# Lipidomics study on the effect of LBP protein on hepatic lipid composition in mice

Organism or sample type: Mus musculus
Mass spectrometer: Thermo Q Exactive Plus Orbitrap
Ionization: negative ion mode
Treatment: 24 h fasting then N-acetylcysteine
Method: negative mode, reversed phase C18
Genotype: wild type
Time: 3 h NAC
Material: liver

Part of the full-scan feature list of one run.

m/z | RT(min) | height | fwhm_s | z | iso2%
362.9409 | 3.35 | 1.9e5 | 12 | - | -
470.1602 | 3.35 | 1.8e5 | 11 | - | -
309.1741 | 3.35 | 1.8e5 | 13 | - | -
452.9227 | 3.35 | 1.8e5 | 24 | - | -
491.1900 | 3.35 | 1.6e5 | 12 | - | -
311.1686 | 3.35 | 1.6e5 | 12 | - | -
221.1544 | 3.35 | 1.5e5 | 23 | - | -
371.2411 | 3.35 | 1.4e5 | 12 | - | -
430.3327 | 3.35 | 1.3e5 | 8 | - | -
328.9037 | 3.35 | 1.2e5 | 17 | - | -
458.8618 | 3.35 | 1.2e5 | 15 | - | -
288.9363 | 3.35 | 1.1e5 | 13 | - | -
418.3328 | 3.35 | 1.1e5 | 8 | - | -
477.1787 | 3.35 | 1.1e5 | 12 | - | -
461.2008 | 3.35 | 1.1e5 | 11 | - | -
402.8846 | 3.35 | 1.1e5 | 12 | - | -
954.6632 | 3.35 | 1.1e5 | 9 | 1 | -
485.3118 | 3.35 | 1.1e5 | 16 | - | -
388.8749 | 3.35 | 1.1e5 | 11 | - | -
441.1181 | 3.35 | 1.0e5 | 8 | - | -
456.1142 | 3.35 | 9.7e4 | 17 | - | -
630.4792 | 3.35 | 9.0e4 | 7 | - | -
665.4276 | 3.35 | 8.9e4 | 12 | - | -
701.3971 | 3.35 | 8.7e4 | 11 | - | -
396.1376 | 3.35 | 8.3e4 | 13 | - | -
344.1357 | 3.35 | 8.1e4 | 5 | - | -
453.1128 | 3.35 | 8.1e4 | 15 | - | -
400.2530 | 3.35 | 8.0e4 | 9 | - | -
221.0243 | 3.35 | 8.0e4 | 12 | - | -
441.2080 | 3.35 | 7.9e4 | 9 | - | -
236.0958 | 3.35 | 7.7e4 | 9 | - | -
692.6201 | 3.35 | 7.6e4 | 16 | 1 | -
526.8492 | 3.35 | 7.3e4 | 19 | - | -
277.1445 | 3.35 | 7.0e4 | 29 | - | -
480.1814 | 3.35 | 6.8e4 | 15 | - | -
452.2993 | 3.35 | 6.8e4 | 12 | - | -
473.2842 | 3.35 | 6.0e4 | 29 | - | -
812.5069 | 3.35 | 5.8e4 | 16 | - | -
377.1638 | 3.37 | 8.0e5 | 17 | 1 | -
708.4877 | 3.37 | 1.4e5 | 11 | 1 | -
382.1620 | 3.37 | 1.1e5 | 17 | - | -
422.2705 | 3.37 | 9.4e4 | 11 | - | -
850.5604 | 3.37 | 9.2e4 | 13 | - | -
379.1864 | 3.37 | 8.7e4 | 12 | - | -
499.3275 | 3.37 | 8.1e4 | 13 | - | -
810.4923 | 3.37 | 7.9e4 | 17 | - | -
442.3324 | 3.37 | 7.3e4 | 8 | - | -
311.2016 | 3.37 | 6.7e4 | 24 | - | -
766.5392 | 3.37 | 6.7e4 | 12 | - | -
439.8882 | 3.37 | 6.3e4 | 13 | - | -
301.2178 | 3.39 | 1.0e5 | 9 | - | -
637.5235 | 3.39 | 8.8e4 | 7 | - | -
683.4371 | 3.39 | 5.9e4 | 22 | - | -
470.2888 | 3.41 | 7.3e5 | 11 | 1 | -
494.3253 | 3.41 | 6.0e5 | 20 | - | -
395.1532 | 3.41 | 3.0e5 | 22 | - | -
478.3320 | 3.41 | 1.8e5 | 9 | 1 | -
649.3900 | 3.41 | 1.0e5 | 11 | - | -
538.2761 | 3.41 | 9.7e4 | 11 | - | -
378.1512 | 3.41 | 9.1e4 | 17 | - | -
400.2891 | 3.44 | 1.2e5 | 13 | 1 | -
367.2467 | 3.44 | 8.8e4 | 9 | - | -
469.3172 | 3.44 | 6.7e4 | 16 | - | -
602.1419 | 3.44 | 5.8e4 | 7 | - | -
340.2855 | 3.46 | 8.2e5 | 11 | 1 | -
466.3308 | 3.46 | 3.2e5 | 12 | 1 | -
414.1269 | 3.46 | 1.3e5 | 20 | 1 | -
487.2790 | 3.46 | 1.2e5 | 5 | - | -
449.2697 | 3.46 | 9.8e4 | 12 | 1 | -
279.0388 | 3.46 | 8.3e4 | 36 | - | -
561.3583 | 3.48 | 8.1e5 | 10 | 1 | 5
551.3294 | 3.48 | 3.5e5 | 10 | 1 | -
515.3522 | 3.48 | 3.2e5 | 10 | 1 | -
341.1424 | 3.48 | 2.1e5 | 11 | 1 | -
578.3486 | 3.48 | 1.5e5 | 13 | 1 | -
277.1225 | 3.48 | 1.2e5 | 11 | - | -
483.3330 | 3.48 | 1.0e5 | 14 | - | -
381.2646 | 3.48 | 8.6e4 | 10 | - | -
448.3041 | 3.48 | 8.5e4 | 8 | 1 | -
620.3756 | 3.48 | 7.6e4 | 8 | 1 | -
408.2730 | 3.48 | 6.7e4 | 10 | - | -
692.4114 | 3.50 | 1.2e5 | 10 | - | -
428.1616 | 3.50 | 8.7e4 | 34 | - | -
708.4066 | 3.53 | 3.9e5 | 11 | 1 | -
675.3356 | 3.53 | 3.7e5 | 10 | 1 | 17
427.1790 | 3.53 | 7.0e4 | 11 | - | -
329.2485 | 3.55 | 7.8e5 | 13 | 1 | 3
573.3584 | 3.55 | 8.7e4 | 11 | - | -
758.4224 | 3.55 | 7.9e4 | 8 | 1 | -
668.4410 | 3.55 | 6.0e4 | 21 | - | -
553.4591 | 3.55 | 6.0e4 | 11 | 1 | -
474.1714 | 3.60 | 2.1e5 | 13 | 1 | -
687.3355 | 3.60 | 1.1e5 | 11 | 1 | -
491.3204 | 3.62 | 3.9e5 | 14 | 1 | -
325.2747 | 3.62 | 2.2e5 | 11 | 1 | -
496.3037 | 3.62 | 1.8e5 | 11 | - | -
455.1897 | 3.62 | 1.7e5 | 11 | 1 | -
587.3746 | 3.62 | 1.6e5 | 11 | 1 | -
734.4224 | 3.62 | 1.4e5 | 8 | 1 | 24
667.4377 | 3.62 | 1.3e5 | 13 | - | -
355.2642 | 3.62 | 7.7e4 | 11 | 1 | -
684.4067 | 3.64 | 2.1e5 | 10 | 1 | 18
481.3324 | 3.64 | 1.3e5 | 11 | 1 | -
577.3459 | 3.64 | 7.2e4 | 11 | - | -
701.3515 | 3.67 | 1.9e5 | 10 | 1 | 21
305.2484 | 3.67 | 1.4e5 | 14 | 1 | -
710.4175 | 3.67 | 8.9e4 | 15 | 1 | -
403.1790 | 3.67 | 5.8e4 | 11 | - | -
450.1715 | 3.69 | 3.4e5 | 17 | 1 | 6
367.1581 | 3.69 | 2.5e5 | 13 | 1 | -
398.2699 | 3.69 | 1.4e5 | 11 | 1 | -
713.3516 | 3.69 | 1.0e5 | 11 | 1 | -
436.3044 | 3.69 | 8.7e4 | 10 | 1 | -
412.1560 | 3.69 | 8.3e4 | 14 | 1 | -
447.3117 | 3.74 | 5.1e5 | 14 | 1 | -
434.1765 | 3.74 | 1.6e5 | 15 | 1 | -
362.2832 | 3.74 | 9.5e4 | 13 | - | -
497.3292 | 3.74 | 6.9e4 | 10 | - | -
416.3188 | 3.74 | 6.7e4 | 10 | - | -
731.2375 | 3.79 | 1.3e5 | 12 | - | -
448.1559 | 3.79 | 1.2e5 | 32 | 1 | -
799.2253 | 3.79 | 8.9e4 | 15 | 1 | -
426.2325 | 3.79 | 6.3e4 | 10 | 1 | -
550.2826 | 3.81 | 4.6e5 | 14 | 1 | 6
663.2506 | 3.81 | 1.9e5 | 12 | 1 | -
572.3028 | 3.81 | 6.5e4 | 11 | - | -
953.5990 | 3.83 | 2.6e5 | 11 | 1 | 20
595.2631 | 3.83 | 2.0e5 | 12 | 1 | -
523.2625 | 3.83 | 1.8e5 | 12 | - | -
931.6174 | 3.83 | 1.7e5 | 11 | 1 | 26
752.5141 | 3.83 | 8.1e4 | 11 | - | -
652.2389 | 3.83 | 6.3e4 | 11 | - | -
354.3013 | 3.85 | 5.9e5 | 11 | 1 | -
601.2800 | 3.85 | 4.5e5 | 14 | 1 | 9
669.2674 | 3.85 | 2.4e5 | 14 | 1 | -
200.8584 | 3.85 | 8.7e4 | 24 | - | -
472.1555 | 3.85 | 8.5e4 | 19 | - | -
732.2410 | 3.85 | 6.3e4 | 10 | - | -
403.2641 | 3.88 | 3.3e5 | 11 | 1 | -
737.2545 | 3.88 | 1.2e5 | 14 | - | -
1124.3760 | 3.88 | 7.1e4 | 35 | 1 | -
212.9104 | 3.88 | 6.7e4 | 15 | - | -
549.2663 | 3.88 | 6.7e4 | 17 | - | -
525.2598 | 3.88 | 5.9e4 | 17 | - | -
505.3358 | 3.92 | 8.7e5 | 12 | 1 | 6
859.5374 | 3.92 | 1.1e5 | 11 | 1 | -
709.3749 | 3.92 | 8.2e4 | 15 | - | -
394.3325 | 3.94 | 1.2e6 | 11 | 1 | 3
802.5612 | 3.94 | 7.2e5 | 6 | 1 | -
850.5604 | 3.94 | 5.3e5 | 6 | - | -
206.9721 | 3.94 | 5.1e5 | 6 | - | -
804.5760 | 3.94 | 4.9e5 | 7 | - | -
564.3313 | 3.94 | 4.8e5 | 6 | - | -
826.5613 | 3.94 | 4.3e5 | 6 | - | -
830.5925 | 3.94 | 4.0e5 | 10 | - | -
766.5397 | 3.94 | 2.2e5 | 8 | - | -
566.3479 | 3.94 | 2.2e5 | 6 | - | -
367.9065 | 3.94 | 1.3e5 | 6 | - | -
224.8031 | 3.94 | 1.2e5 | 7 | - | -
508.3413 | 3.94 | 1.1e5 | 6 | - | -
613.3347 | 3.94 | 1.0e5 | 6 | - | -
226.8008 | 3.94 | 8.5e4 | 7 | - | -
615.3613 | 3.97 | 1.0e5 | 13 | 1 | -
693.3769 | 3.97 | 7.6e4 | 10 | 1 | -
597.3976 | 3.97 | 6.7e4 | 14 | - | -
405.1739 | 3.99 | 4.0e5 | 8 | 1 | -
739.3672 | 3.99 | 2.8e5 | 11 | 1 | 16
450.1716 | 3.99 | 1.9e5 | 7 | - | -
625.3897 | 3.99 | 1.3e5 | 18 | 1 | -
689.3510 | 3.99 | 8.2e4 | 10 | 1 | -
579.3845 | 3.99 | 6.0e4 | 17 | - | -
622.4095 | 3.99 | 5.9e4 | 13 | 1 | -
305.2485 | 4.01 | 1.4e5 | 17 | 1 | -
476.1871 | 4.04 | 7.5e5 | 7 | 1 | 8
460.1925 | 4.04 | 2.1e5 | 8 | 1 | -
447.1843 | 4.04 | 1.3e5 | 7 | 1 | -
736.4380 | 4.04 | 9.8e4 | 7 | 1 | -
466.1577 | 4.04 | 7.7e4 | 7 | - | -
429.1951 | 4.06 | 1.2e5 | 8 | 1 | -
710.4223 | 4.06 | 9.9e4 | 8 | 1 | -
762.4538 | 4.08 | 3.5e5 | 8 | 1 | 21
746.4587 | 4.08 | 8.0e4 | 7 | - | -
686.4225 | 4.11 | 7.0e5 | 7 | 1 | 17
437.3040 | 4.11 | 3.4e5 | 7 | 1 | 32
670.4279 | 4.11 | 3.3e5 | 7 | 1 | 19
634.3911 | 4.11 | 1.3e5 | 6 | - | -
331.2642 | 4.13 | 7.0e5 | 11 | 1 | -
447.3326 | 4.13 | 4.6e5 | 10 | 1 | -
518.1976 | 4.13 | 1.3e5 | 7 | 1 | -
479.1950 | 4.13 | 8.2e4 | 12 | - | -
399.2516 | 4.13 | 7.9e4 | 8 | - | -
665.5553 | 4.13 | 7.6e4 | 8 | - | -
311.2015 | 4.13 | 7.5e4 | 27 | - | -
477.3043 | 4.15 | 6.4e5 | 10 | 1 | -
299.2590 | 4.15 | 4.3e5 | 25 | 1 | -
491.3199 | 4.15 | 2.6e5 | 10 | 1 | -
667.4434 | 4.15 | 1.4e5 | 25 | 1 | -
601.3891 | 4.15 | 1.3e5 | 10 | 1 | -
767.6225 | 4.15 | 1.1e5 | 6 | - | -
435.1156 | 4.15 | 1.1e5 | 11 | - | -
398.1615 | 4.15 | 9.7e4 | 12 | - | -
429.1124 | 4.15 | 8.9e4 | 11 | - | -
439.8883 | 4.15 | 8.7e4 | 20 | - | -
522.1940 | 4.15 | 8.4e4 | 15 | - | -
405.3004 | 4.15 | 7.7e4 | 25 | - | -
544.3539 | 4.15 | 7.4e4 | 29 | - | -
354.1507 | 4.15 | 7.2e4 | 14 | - | -
371.1530 | 4.18 | 3.5e5 | 14 | 1 | -
456.2184 | 4.18 | 3.3e5 | 12 | - | -
353.2697 | 4.18 | 2.7e5 | 10 | 1 | -
433.1130 | 4.18 | 2.4e5 | 12 | - | -
482.2923 | 4.18 | 2.0e5 | 11 | 1 | -
431.1121 | 4.18 | 1.7e5 | 12 | - | -
432.1138 | 4.18 | 1.5e5 | 12 | - | -
428.3171 | 4.18 | 1.2e5 | 25 | - | -
391.8708 | 4.18 | 1.2e5 | 20 | - | -
598.8556 | 4.18 | 1.2e5 | 26 | - | -
445.2755 | 4.18 | 1.2e5 | 7 | - | -
532.8657 | 4.18 | 9.4e4 | 26 | - | -
575.3744 | 4.18 | 9.0e4 | 14 | - | -
681.4233 | 4.18 | 8.4e4 | 26 | - | -
677.4251 | 4.18 | 6.8e4 | 8 | - | -
807.5591 | 4.18 | 6.0e4 | 5 | - | -
834.5505 | 4.18 | 5.8e4 | 26 | - | -
293.1758 | 4.20 | 1.1e6 | 41 | 1 | -
467.3205 | 4.20 | 1.0e6 | 9 | 1 | 12
362.8753 | 4.20 | 7.6e5 | 19 | 1 | 7
502.2235 | 4.20 | 7.0e5 | 9 | 1 | -
232.9309 | 4.20 | 6.0e5 | 20 | 1 | -
206.9722 | 4.20 | 5.3e5 | 20 | - | -
243.0620 | 4.20 | 4.7e5 | 25 | - | -
1470.1815 | 4.20 | 3.5e5 | 8 | 1 | 40
608.3973 | 4.20 | 2.2e5 | 11 | 1 | -
510.1534 | 4.20 | 2.1e5 | 12 | 1 | -
763.5516 | 4.20 | 1.3e5 | 14 | 1 | -
650.8687 | 4.20 | 1.2e5 | 27 | - | -
390.1270 | 4.20 | 1.1e5 | 12 | - | -
420.3484 | 4.20 | 9.1e4 | 12 | - | -
440.1720 | 4.20 | 9.0e4 | 11 | - | -
338.1972 | 4.20 | 8.4e4 | 22 | - | -
372.1375 | 4.20 | 8.1e4 | 9 | - | -
248.9219 | 4.20 | 6.0e4 | 15 | - | -
535.3069 | 4.20 | 5.9e4 | 12 | - | -
215.0322 | 4.20 | 5.9e4 | 22 | - | -
353.1638 | 4.22 | 6.8e5 | 12 | 1 | -
384.1609 | 4.22 | 4.4e5 | 12 | 1 | -
384.9352 | 4.22 | 3.6e5 | 30 | - | -
665.4280 | 4.22 | 2.9e5 | 25 | - | -
583.4760 | 4.22 | 2.7e5 | 9 | 1 | -
373.2401 | 4.22 | 2.2e5 | 9 | 1 | -
430.1136 | 4.22 | 2.1e5 | 12 | - | -
226.9657 | 4.22 | 1.8e5 | 14 | - | -
362.9409 | 4.22 | 1.8e5 | 26 | - | -
347.2407 | 4.22 | 1.5e5 | 11 | - | -
427.1141 | 4.22 | 1.4e5 | 12 | - | -
328.9036 | 4.22 | 1.3e5 | 29 | - | -
588.8984 | 4.22 | 1.3e5 | 26 | - | -
367.2851 | 4.22 | 1.3e5 | 25 | - | -
393.8936 | 4.22 | 1.3e5 | 19 | - | -
644.8517 | 4.22 | 1.2e5 | 23 | - | -
592.4023 | 4.22 | 1.1e5 | 11 | 1 | -
221.1543 | 4.22 | 1.1e5 | 30 | - | -
666.8424 | 4.22 | 8.6e4 | 13 | - | -
371.9008 | 4.22 | 8.2e4 | 23 | - | -
493.2411 | 4.22 | 7.9e4 | 14 | - | -
301.2230 | 4.22 | 7.9e4 | 9 | - | -
210.9491 | 4.22 | 7.5e4 | 20 | - | -
221.9025 | 4.22 | 6.9e4 | 16 | - | -
404.8818 | 4.22 | 6.8e4 | 25 | - | -
683.4370 | 4.22 | 6.6e4 | 20 | - | -
446.1608 | 4.22 | 6.5e4 | 8 | - | -
712.8387 | 4.22 | 6.3e4 | 16 | - | -
242.9432 | 4.25 | 4.5e5 | 29 | - | -
440.2235 | 4.25 | 3.2e5 | 14 | 1 | -
582.8813 | 4.25 | 3.0e5 | 29 | - | -
576.8642 | 4.25 | 2.3e5 | 20 | - | -
256.9549 | 4.25 | 2.1e5 | 23 | - | -
467.1897 | 4.25 | 1.6e5 | 11 | - | -
423.1456 | 4.25 | 1.5e5 | 12 | - | -
402.8847 | 4.25 | 1.3e5 | 26 | - | -
492.1950 | 4.25 | 1.2e5 | 12 | - | -
594.8373 | 4.25 | 9.1e4 | 27 | - | -
358.1609 | 4.25 | 9.0e4 | 11 | - | -
570.2114 | 4.25 | 9.0e4 | 19 | - | -
417.1182 | 4.25 | 9.0e4 | 8 | - | -
301.2382 | 4.25 | 8.5e4 | 13 | - | -
592.8377 | 4.25 | 8.4e4 | 25 | - | -
793.7106 | 4.25 | 7.2e4 | 5 | - | -
781.5552 | 4.25 | 7.0e4 | 8 | - | -
424.9113 | 4.25 | 6.7e4 | 30 | - | -
414.1188 | 4.25 | 6.7e4 | 11 | - | -
582.4801 | 4.25 | 6.5e4 | 7 | - | -
547.3075 | 4.27 | 3.2e5 | 12 | 1 | -
236.1051 | 4.27 | 1.9e5 | 30 | - | -
279.0388 | 4.27 | 9.5e4 | 30 | - | -
620.4119 | 4.29 | 6.4e5 | 5 | 1 | -
651.4486 | 4.29 | 1.4e5 | 26 | 1 | -
288.9363 | 4.29 | 9.2e4 | 27 | - | -
526.8487 | 4.29 | 9.1e4 | 30 | - | -
635.4535 | 4.29 | 7.4e4 | 25 | - | -
634.4158 | 4.29 | 7.2e4 | 7 | - | -
718.8561 | 4.29 | 6.8e4 | 15 | - | -
600.8544 | 4.29 | 6.2e4 | 29 | - | -
646.4275 | 4.31 | 5.8e5 | 8 | 1 | 18
410.1766 | 4.31 | 2.4e5 | 7 | - | -
402.1444 | 4.31 | 2.3e5 | 9 | - | -
701.3452 | 4.31 | 1.9e5 | 9 | 1 | -
929.5767 | 4.31 | 9.3e4 | 19 | 1 | -
463.2160 | 4.31 | 8.4e4 | 14 | - | -
349.2362 | 4.31 | 8.4e4 | 15 | - | -
369.3203 | 4.31 | 6.3e4 | 19 | - | -
249.9778 | 4.33 | 5.8e5 | 20 | - | -
235.9258 | 4.33 | 5.7e5 | 20 | - | -
695.5647 | 4.33 | 2.5e5 | 20 | 1 | -
826.5613 | 4.33 | 2.0e5 | 11 | - | -
508.3403 | 4.33 | 2.0e5 | 5 | - | -
391.2255 | 4.33 | 2.0e5 | 5 | - | -
693.5493 | 4.33 | 1.8e5 | 8 | - | -
300.9196 | 4.33 | 1.7e5 | 11 | - | -
472.1762 | 4.33 | 1.6e5 | 9 | - | -
766.5393 | 4.33 | 1.5e5 | 12 | - | -
514.2845 | 4.33 | 1.4e5 | 11 | - | -
386.2370 | 4.33 | 1.4e5 | 22 | - | -
289.0676 | 4.33 | 1.3e5 | 23 | - | -
692.6195 | 4.33 | 1.0e5 | 23 | - | -
666.6047 | 4.33 | 7.6e4 | 15 | - | -
343.2491 | 4.33 | 7.5e4 | 19 | - | -
563.5048 | 4.33 | 7.5e4 | 6 | - | -
388.2528 | 4.33 | 6.6e4 | 18 | - | -
362.2370 | 4.33 | 6.2e4 | 19 | - | -
337.2384 | 4.33 | 6.0e4 | 30 | - | -
787.4563 | 4.36 | 3.3e5 | 11 | 1 | 14
440.3204 | 4.36 | 3.1e5 | 11 | 1 | 23
446.3308 | 4.36 | 2.2e5 | 9 | - | -
311.1686 | 4.36 | 1.7e5 | 22 | 1 | -
478.2935 | 4.36 | 1.7e5 | 12 | - | -
309.1739 | 4.36 | 1.6e5 | 25 | - | -
233.9297 | 4.36 | 1.4e5 | 23 | - | -
493.2054 | 4.36 | 1.4e5 | 11 | - | -
441.3029 | 4.36 | 1.2e5 | 23 | - | -
416.1426 | 4.36 | 9.6e4 | 16 | - | -
443.2232 | 4.36 | 6.2e4 | 5 | - | -
790.5869 | 4.38 | 1.1e6 | 12 | - | -
780.5221 | 4.38 | 8.5e5 | 12 | 1 | -
378.9183 | 4.38 | 8.2e5 | 29 | - | -
446.9058 | 4.38 | 5.8e5 | 29 | 1 | -
457.2979 | 4.38 | 5.7e5 | 12 | 1 | -
379.1794 | 4.38 | 5.6e5 | 5 | 1 | -
514.8931 | 4.38 | 5.3e5 | 29 | 1 | -
390.8705 | 4.38 | 4.7e5 | 22 | - | -
316.9477 | 4.38 | 4.5e5 | 27 | - | -
310.9308 | 4.38 | 4.4e5 | 30 | - | -
452.2783 | 4.38 | 4.4e5 | 16 | 1 | -
743.3656 | 4.38 | 4.1e5 | 12 | 1 | -
248.9608 | 4.38 | 3.9e5 | 27 | - | -
472.3468 | 4.38 | 3.8e5 | 9 | 1 | -
524.2783 | 4.38 | 3.8e5 | 22 | 1 | -
452.9228 | 4.38 | 3.6e5 | 27 | - | -
440.8888 | 4.38 | 3.6e5 | 27 | - | -
500.2783 | 4.38 | 3.4e5 | 12 | 1 | -
304.9139 | 4.38 | 3.3e5 | 30 | - | -
508.8761 | 4.38 | 2.8e5 | 29 | - | -
473.2687 | 4.38 | 2.8e5 | 8 | - | -
229.9369 | 4.38 | 2.8e5 | 20 | - | -
545.3502 | 4.38 | 2.7e5 | 30 | - | -
368.3168 | 4.38 | 2.7e5 | 22 | - | -
397.1686 | 4.38 | 2.7e5 | 15 | - | -
396.8909 | 4.38 | 2.6e5 | 27 | - | -
639.5580 | 4.38 | 2.6e5 | 10 | 1 | -
325.1843 | 4.38 | 2.4e5 | 22 | 1 | -
848.5090 | 4.38 | 2.4e5 | 15 | 1 | 28
520.9101 | 4.38 | 2.2e5 | 29 | - | -
377.2727 | 4.38 | 2.1e5 | 24 | - | -
859.5709 | 4.38 | 2.0e5 | 12 | 1 | -
927.5599 | 4.38 | 1.9e5 | 11 | 1 | -
649.4330 | 4.38 | 1.9e5 | 25 | 1 | -
372.9014 | 4.38 | 1.8e5 | 27 | - | -
498.2293 | 4.38 | 1.8e5 | 10 | 1 | -
536.1692 | 4.38 | 1.8e5 | 11 | - | -
339.1998 | 4.38 | 1.8e5 | 23 | 1 | -
530.8665 | 4.38 | 1.6e5 | 14 | - | -
456.3016 | 4.38 | 1.6e5 | 11 | - | -
457.1283 | 4.38 | 1.6e5 | 15 | - | -
794.4984 | 4.38 | 1.6e5 | 10 | 1 | -
453.1300 | 4.38 | 1.5e5 | 16 | - | -
723.5357 | 4.38 | 1.5e5 | 10 | - | -
462.8795 | 4.38 | 1.4e5 | 29 | - | -
466.1873 | 4.38 | 1.4e5 | 7 | - | -
458.8618 | 4.38 | 1.3e5 | 26 | - | -
458.1301 | 4.38 | 1.3e5 | 16 | - | -
666.4310 | 4.38 | 1.3e5 | 23 | - | -
294.9532 | 4.38 | 1.3e5 | 23 | - | -
353.2001 | 4.38 | 1.3e5 | 22 | - | -
464.8784 | 4.38 | 1.2e5 | 29 | - | -
301.2179 | 4.38 | 1.2e5 | 23 | - | -
451.3248 | 4.38 | 1.2e5 | 8 | - | -
398.8863 | 4.38 | 1.1e5 | 25 | - | -
660.4290 | 4.38 | 1.1e5 | 12 | 1 | -
360.8808 | 4.38 | 1.1e5 | 18 | - | -
455.1285 | 4.38 | 1.1e5 | 15 | - | -
